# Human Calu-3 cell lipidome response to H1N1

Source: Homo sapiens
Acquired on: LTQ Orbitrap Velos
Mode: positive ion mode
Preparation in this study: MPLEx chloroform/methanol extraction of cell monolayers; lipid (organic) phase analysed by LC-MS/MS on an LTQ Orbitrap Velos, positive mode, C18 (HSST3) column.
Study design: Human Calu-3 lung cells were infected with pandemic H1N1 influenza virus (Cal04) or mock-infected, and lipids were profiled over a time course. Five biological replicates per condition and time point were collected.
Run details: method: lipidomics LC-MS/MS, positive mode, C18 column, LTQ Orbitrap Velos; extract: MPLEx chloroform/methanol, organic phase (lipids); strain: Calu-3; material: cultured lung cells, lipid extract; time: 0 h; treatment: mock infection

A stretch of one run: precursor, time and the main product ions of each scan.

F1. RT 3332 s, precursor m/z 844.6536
[[341.3070, 16] [657.5489, 20] [659.7350, 58] [660.3593, 23] [682.6838, 14] [703.7402, 33] [756.8214, 11] [785.7463, 100] [786.6824, 45] [809.5907, 13]]

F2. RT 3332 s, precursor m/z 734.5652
[[184.0874, 100] [185.0768, 31] [292.2190, 30] [478.4804, 8] [497.3539, 9] [589.5908, 9] [611.6985, 6]]

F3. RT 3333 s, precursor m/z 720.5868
[[184.1194, 96] [185.0070, 56] [281.2885, 100] [429.3792, 49] [463.3965, 43] [478.3667, 53] [537.6876, 69] [567.5349, 34] [574.6940, 60] [595.6343, 35]]

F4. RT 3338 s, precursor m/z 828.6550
[[184.0531, 70] [489.1762, 22] [544.2126, 20] [687.4369, 32] [705.6794, 13] [769.6270, 100] [772.3271, 53] [773.4147, 18] [801.4122, 90] [810.6554, 22]]

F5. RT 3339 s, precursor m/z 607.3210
[[223.0515, 7] [224.0552, 6] [279.1144, 31] [280.1178, 41] [281.1201, 22] [297.1247, 6] [298.1284, 8] [336.1804, 6] [495.1960, 6] [607.3213, 100]]

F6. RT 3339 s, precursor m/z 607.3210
[[279.1321, 38] [280.0990, 42] [281.0762, 26] [335.1532, 35] [336.1891, 56] [337.1802, 46] [494.2515, 23] [495.2375, 40] [550.3099, 23] [551.2753, 100]]

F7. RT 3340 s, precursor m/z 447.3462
[[141.1865, 27] [223.1013, 6] [288.0236, 6] [289.1328, 100] [307.1378, 51] [411.9235, 5] [431.2532, 6]]

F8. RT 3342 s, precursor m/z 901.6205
[[184.0732, 1] [739.5697, 15] [740.5728, 2] [901.6225, 100]]

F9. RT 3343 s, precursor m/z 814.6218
[[183.9992, 100] [184.9951, 25] [186.1024, 6] [607.7640, 5] [629.4182, 5] [755.5969, 30] [771.6366, 4] [796.9083, 7]]

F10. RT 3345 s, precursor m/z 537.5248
[[281.2954, 28] [282.2791, 100] [299.3057, 48] [537.5287, 5]]

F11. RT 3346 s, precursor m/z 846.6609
[[184.0130, 100] [493.3433, 6] [494.1872, 7] [536.3717, 5] [661.5844, 17] [663.6560, 12] [787.6133, 56] [810.8618, 7] [828.7109, 10] [829.7253, 9]]

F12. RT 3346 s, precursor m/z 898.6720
[[459.4137, 38] [476.2439, 28] [809.5425, 18] [817.8346, 29] [838.6598, 58] [839.6285, 25] [866.6931, 29] [880.8467, 100] [881.8182, 28] [890.2948, 22]]

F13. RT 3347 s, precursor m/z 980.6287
[[376.1004, 20] [755.7902, 31] [786.6595, 27] [792.6923, 17] [839.5374, 23] [888.6626, 26] [944.0704, 19] [950.2769, 18] [961.9285, 52] [963.0204, 100]]

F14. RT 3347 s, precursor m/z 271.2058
[[159.1652, 37] [173.0957, 11] [187.2364, 15] [215.1288, 100] [253.2762, 13]]

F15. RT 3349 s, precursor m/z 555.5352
[[313.2827, 13] [537.6386, 100]]

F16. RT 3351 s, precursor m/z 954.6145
[[264.3287, 35] [612.7962, 100] [614.6771, 43] [626.8048, 34] [630.8099, 32] [744.4896, 30] [792.5875, 37] [893.8872, 33] [924.2323, 42] [935.9324, 44]]

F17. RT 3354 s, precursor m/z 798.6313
[[184.0242, 100] [185.1038, 28] [592.0867, 6] [615.5978, 13] [657.6642, 5] [667.4572, 5] [738.7041, 12] [739.5493, 98] [755.6467, 16]]

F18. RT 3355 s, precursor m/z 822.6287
[[184.0444, 100] [185.0306, 23] [186.0612, 8] [639.5129, 66] [681.7938, 11] [763.5767, 27]]

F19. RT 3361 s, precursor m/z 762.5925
[[183.9897, 100] [185.0079, 34] [185.9802, 15]]

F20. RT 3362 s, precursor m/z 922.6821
[[420.2681, 47] [491.5741, 55] [492.5214, 41] [605.4994, 41] [613.7598, 85] [811.7130, 50] [835.5476, 68] [863.5089, 100] [880.5166, 43] [904.7477, 87]]

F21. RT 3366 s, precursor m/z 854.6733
[[389.1111, 48] [526.5725, 49] [546.3449, 59] [569.2972, 82] [570.4384, 47] [605.7673, 65] [730.4659, 59] [794.4658, 97] [795.8910, 100] [833.4315, 47]]

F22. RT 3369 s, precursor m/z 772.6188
[[184.0902, 100] [185.0236, 18] [186.0381, 10] [298.1712, 10] [367.2608, 11] [415.1974, 14] [713.6976, 12] [729.7798, 13] [754.7875, 14] [756.3108, 11]]

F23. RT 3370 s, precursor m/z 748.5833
[[183.9846, 100] [185.0788, 7] [364.3961, 5] [386.3546, 5] [607.5680, 8] [625.6483, 6] [705.4830, 45]]

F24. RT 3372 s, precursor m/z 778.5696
[[385.3030, 16] [386.3950, 31] [387.3281, 20] [389.3559, 50] [390.2433, 79] [392.3370, 69] [393.2990, 100] [394.4006, 37] [719.6324, 16] [760.6985, 48]]

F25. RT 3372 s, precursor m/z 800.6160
[[183.9998, 100] [659.6244, 7] [741.6099, 7] [756.8685, 6] [757.5060, 29] [800.6251, 15]]

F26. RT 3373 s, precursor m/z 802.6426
[[184.0087, 100] [185.1541, 45] [186.0267, 28] [568.5028, 26] [604.4589, 27] [704.5099, 35] [743.5649, 34] [749.7108, 54] [759.4757, 83] [784.7599, 57]]

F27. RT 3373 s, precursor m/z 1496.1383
[[124.9998, 8] [184.0731, 100] [185.0771, 12] [186.0783, 4] [339.2867, 4] [1263.6871, 6] [1263.9678, 4] [1297.5587, 14]]

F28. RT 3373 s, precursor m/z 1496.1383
[[603.6447, 62] [719.6656, 85] [720.6272, 100] [721.6909, 70] [734.6107, 71] [735.6895, 73] [744.7101, 100] [761.8201, 47] [775.6626, 97] [776.6958, 99]]

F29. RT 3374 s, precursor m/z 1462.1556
[[718.6094, 92] [732.6990, 12] [744.6085, 100] [758.6431, 12] [901.6533, 8] [927.6726, 8]]

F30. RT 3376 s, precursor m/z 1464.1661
[[718.6309, 76] [719.6708, 84] [720.6418, 46] [732.6694, 12] [733.6562, 13] [744.6725, 100] [745.6622, 96] [746.6307, 25] [758.6580, 15] [759.6541, 16]]

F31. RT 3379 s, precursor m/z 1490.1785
[[744.6991, 90] [745.6627, 100] [746.6402, 22] [758.6468, 14] [759.6900, 14] [770.6151, 8] [771.6873, 6] [927.7538, 6] [928.7595, 8] [1430.1943, 4]]

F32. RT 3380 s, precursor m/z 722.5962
[[184.0732, 100] [185.0768, 24] [186.0775, 10]]

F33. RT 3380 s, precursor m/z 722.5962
[[183.9724, 100] [185.0627, 30] [186.1229, 6]]

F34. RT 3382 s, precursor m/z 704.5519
[[95.0857, 6] [184.0731, 74] [266.2832, 7] [267.2865, 7] [339.2891, 56] [340.2926, 100] [341.2957, 64] [364.2603, 7] [365.2644, 12] [366.2676, 9]]

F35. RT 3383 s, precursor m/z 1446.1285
[[364.3794, 6] [562.0511, 6] [603.5607, 60] [702.5408, 11] [721.6882, 8] [723.7117, 7] [742.5665, 6] [744.6116, 100] [967.0204, 5] [1089.6241, 5]]

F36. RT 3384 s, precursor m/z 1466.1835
[[720.6611, 100] [721.6557, 98] [722.6567, 21] [734.6992, 13] [735.7374, 11] [744.6766, 52] [745.6373, 66] [746.6586, 49] [747.6492, 10] [759.6705, 13]]

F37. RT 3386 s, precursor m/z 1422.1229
[[578.5632, 30] [677.4988, 28] [678.6981, 15] [718.7480, 35] [719.7738, 57] [720.8081, 100] [732.6249, 27] [1372.1552, 31] [1382.2695, 23] [1410.5938, 27]]

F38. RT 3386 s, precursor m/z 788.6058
[[184.0717, 100] [185.0763, 29] [186.0050, 14] [490.3188, 6] [504.7567, 15] [505.4399, 8] [526.4927, 5] [665.5035, 5] [770.5419, 11]]

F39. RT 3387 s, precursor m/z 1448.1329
[[603.7886, 25] [604.5872, 30] [703.5632, 18] [704.6593, 20] [744.7346, 64] [745.6362, 32] [746.6843, 100] [927.6450, 15] [968.0830, 13] [968.8420, 19]]

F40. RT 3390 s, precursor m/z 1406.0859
[[339.3236, 11] [340.3232, 12] [364.2909, 44] [365.2604, 16] [562.5242, 13] [702.5972, 54] [703.6086, 100] [704.6134, 56] [925.8253, 25] [926.9369, 28]]

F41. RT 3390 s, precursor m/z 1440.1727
[[718.6462, 6] [719.6875, 9] [720.6630, 100] [721.6147, 13] [734.6614, 14] [903.6803, 9]]

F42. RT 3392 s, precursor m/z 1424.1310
[[654.3517, 27] [694.0042, 13] [704.6481, 21] [706.6547, 20] [718.5188, 14] [720.8978, 100] [721.7175, 48] [732.8995, 16] [834.4845, 13] [1406.8202, 12]]

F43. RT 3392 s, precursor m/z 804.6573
[[184.0732, 100] [185.0770, 14] [186.0774, 10]]

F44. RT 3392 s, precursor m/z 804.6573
[[184.0809, 21] [309.3397, 9] [398.1581, 11] [418.3383, 13] [653.6522, 14] [663.6801, 13] [745.6295, 100] [746.6705, 7] [776.9408, 13]]

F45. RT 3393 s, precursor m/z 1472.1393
[[629.6796, 78] [723.8065, 20] [744.7755, 22] [748.6217, 19] [749.7748, 31] [750.7584, 18] [768.7087, 21] [769.8036, 24] [770.6810, 100] [992.9182, 23]]

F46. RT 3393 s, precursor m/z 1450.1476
[[184.0729, 100] [295.1210, 6] [355.8106, 6] [708.5977, 7] [785.0891, 7] [1114.0085, 6] [1264.2378, 10] [1268.9069, 7] [1297.5977, 20] [1431.0546, 6]]

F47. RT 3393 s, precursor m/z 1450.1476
[[704.5261, 21] [706.6777, 42] [718.6871, 39] [720.7007, 30] [732.7382, 100] [734.6930, 17] [744.7062, 62] [745.8273, 21] [746.6888, 47] [747.7395, 40]]

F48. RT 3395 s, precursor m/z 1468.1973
[[720.6475, 78] [721.6600, 91] [722.6480, 27] [734.7219, 11] [735.7004, 14] [746.6974, 82] [747.6620, 100] [748.6479, 21] [760.7051, 11] [761.7129, 15]]

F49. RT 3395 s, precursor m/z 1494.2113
[[720.6836, 11] [746.0029, 6] [746.6869, 76] [747.6602, 100] [748.6534, 34] [760.6858, 14] [761.6601, 15] [774.6587, 8] [929.7959, 6] [930.8010, 9]]

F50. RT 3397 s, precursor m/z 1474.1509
[[629.7170, 44] [630.5686, 54] [631.5400, 17] [702.8693, 26] [727.5431, 18] [742.7401, 32] [770.8011, 56] [771.6957, 100] [995.0215, 35] [1114.0514, 18]]

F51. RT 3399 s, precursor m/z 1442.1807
[[720.6727, 92] [721.6405, 100] [722.6201, 26] [734.6379, 14] [735.7523, 17] [903.7181, 8] [904.7213, 10]]

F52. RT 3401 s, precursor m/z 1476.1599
[[718.6777, 18] [720.6638, 30] [732.6149, 100] [744.7106, 82] [746.6996, 45] [756.7494, 28] [758.6813, 48] [770.7128, 23] [927.7469, 18] [1116.7158, 14]]

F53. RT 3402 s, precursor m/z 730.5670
[[184.0731, 100] [339.2892, 44] [340.2927, 72] [341.2959, 37] [390.2775, 7] [391.2810, 11] [392.2810, 6]]

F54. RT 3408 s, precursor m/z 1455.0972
[[390.3045, 61] [704.8043, 52] [720.6995, 48] [721.7622, 100] [722.8939, 73] [728.6694, 70] [734.6642, 75] [735.7470, 74] [736.9202, 52] [753.6185, 76]]

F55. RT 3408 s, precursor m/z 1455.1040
[[171.8921, 5] [184.0732, 100] [185.0772, 10] [316.7606, 5] [350.1183, 5] [539.6874, 5] [859.0792, 6] [1068.3146, 5] [1263.4951, 5] [1297.5955, 16]]

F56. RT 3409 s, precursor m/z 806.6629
[[184.0731, 63] [250.2531, 15] [262.2528, 100] [264.2688, 7] [280.2641, 7] [623.4439, 15]]

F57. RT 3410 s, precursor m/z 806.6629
[[614.7590, 7] [623.4854, 4] [626.6351, 100] [628.6562, 14] [644.7402, 52] [747.5144, 5]]

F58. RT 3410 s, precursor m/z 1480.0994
[[720.6372, 100] [721.7045, 37] [734.6270, 41] [746.7347, 17] [747.7324, 27] [760.7206, 85] [761.6670, 21] [774.6815, 21] [943.9700, 8] [1480.0800, 38]]

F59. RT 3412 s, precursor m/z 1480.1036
[[720.6807, 100] [728.7086, 16] [732.6361, 16] [733.7393, 21] [734.6665, 33] [746.6072, 42] [747.6649, 32] [752.6035, 25] [760.7411, 81] [774.7539, 13]]

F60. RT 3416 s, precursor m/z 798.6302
[[184.0201, 100] [185.0342, 21] [186.0554, 11] [591.6390, 11] [615.6529, 4] [657.6665, 23] [739.5953, 23] [755.5737, 18]]
